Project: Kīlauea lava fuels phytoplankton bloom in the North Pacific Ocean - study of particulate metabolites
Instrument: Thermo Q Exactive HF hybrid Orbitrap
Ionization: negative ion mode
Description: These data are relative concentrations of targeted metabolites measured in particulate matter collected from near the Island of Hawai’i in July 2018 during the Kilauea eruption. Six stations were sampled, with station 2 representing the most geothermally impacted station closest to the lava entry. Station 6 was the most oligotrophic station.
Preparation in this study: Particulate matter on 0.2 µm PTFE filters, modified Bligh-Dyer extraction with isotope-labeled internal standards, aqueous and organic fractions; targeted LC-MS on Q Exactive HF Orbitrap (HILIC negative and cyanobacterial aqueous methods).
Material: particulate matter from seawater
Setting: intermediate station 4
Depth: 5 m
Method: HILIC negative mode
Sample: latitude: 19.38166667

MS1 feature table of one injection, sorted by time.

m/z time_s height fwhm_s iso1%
310.9026 156 9.4e4 28 -
227.7396 157 1.2e5 21 -
98.0236 157 8.6e4 17 -
338.9100 157 6.4e4 9 -
226.0720 158 1.0e5 32 -
129.0911 158 6.6e4 17 -
87.0076 158 6.2e4 10 -
211.2817 158 6.2e4 11 -
61.0361 159 1.1e5 13 -
238.1088 161 6.6e4 7 -
239.1130 161 5.1e4 13 -
265.1482 163 1.0e5 26 -
137.0263 163 6.4e4 9 -
233.1544 164 6.7e4 11 -
89.0232 165 7.9e4 16 -
243.1601 166 1.2e5 28 -
186.1131 167 2.9e5 21 -
115.0390 167 6.1e4 16 -
148.1124 167 6.1e4 6 -
212.9372 168 5.7e4 9 -
61.0099 169 1.1e5 15 -
227.7412 169 9.8e4 9 -
61.0269 170 1.8e5 21 -
156.9957 170 1.4e5 26 -
113.0234 170 6.1e4 9 -
312.1711 171 1.1e5 28 -
99.0077 171 5.0e4 8 -
143.0704 175 6.1e4 14 -
61.0359 176 1.5e5 13 -
338.9098 176 1.3e5 32 -
79.9562 176 1.3e5 33 -
154.9979 176 1.1e5 7 -
280.2649 176 1.0e5 62 -
310.9023 176 8.1e4 11 -
171.0237 176 7.8e4 12 -
125.0346 177 1.3e5 24 -
61.0037 177 1.1e5 10 -
60.9786 177 8.1e4 8 -
206.1627 177 6.2e4 6 -
61.0269 178 2.1e5 19 -
325.1847 178 6.7e4 5 -
346.8721 179 1.5e5 50 -
98.9547 179 1.5e5 10 -
357.0621 179 1.3e5 25 -
239.1132 179 6.0e4 16 -
74.9925 181 2.5e5 13 -
298.9569 181 1.3e5 8 -
336.0798 182 8.8e4 7 -
214.8325 183 1.8e5 13 -
206.0463 183 1.2e5 56 -
105.9349 183 1.1e5 46 -
137.0266 183 8.3e4 25 -
426.8390 183 2.9e5 16 -
428.8373 183 2.5e5 13 -
205.8670 183 2.0e5 14 -
212.8344 183 1.2e5 16 -
60.9736 183 7.6e4 6 -
318.1019 183 7.0e4 7 -
203.8686 184 2.3e5 11 -
562.8744 184 1.7e5 34 -
127.0026 184 1.3e5 15 -
129.0911 184 6.4e4 10 -
61.0096 185 1.2e5 24 -
125.8989 186 1.6e5 20 -
207.8648 186 8.5e4 7 -
430.8356 187 7.4e4 19 -
157.0115 187 6.3e4 9 -
60.8694 188 3.5e5 12 -
152.0345 188 9.1e4 37 -
209.0452 189 2.6e5 16 -
72.9919 189 9.1e4 20 -
118.9258 189 7.8e4 22 -
140.0095 190 2.6e5 22 -
235.1212 190 1.2e5 48 -
98.0236 190 8.4e4 22 -
74.9925 191 2.8e5 7 -
107.0352 192 2.4e5 6 -
61.0043 192 1.5e5 6 -
60.9783 192 1.2e5 5 -
91.0289 192 6.6e4 7 -
117.0546 192 6.3e4 15 -
112.9981 193 9.5e4 50 -
246.0574 193 8.5e4 7 -
60.9667 194 1.2e5 12 -
227.7332 194 9.7e4 7 -
159.1019 195 7.6e4 7 -
61.0169 196 1.1e5 9 -
121.9817 196 8.7e4 6 -
211.2816 196 5.5e4 6 -
60.9799 197 9.8e4 7 -
311.1693 197 8.9e4 16 -
194.9964 198 1.0e5 17 -
186.0375 198 9.1e4 26 -
88.0029 198 7.9e4 23 -
128.0342 198 6.9e4 12 -
239.1131 198 6.1e4 6 -
117.0910 198 6.0e4 21 -
214.8324 199 7.4e4 10 -
61.0359 200 1.6e5 15 -
348.8698 200 1.5e5 12 -
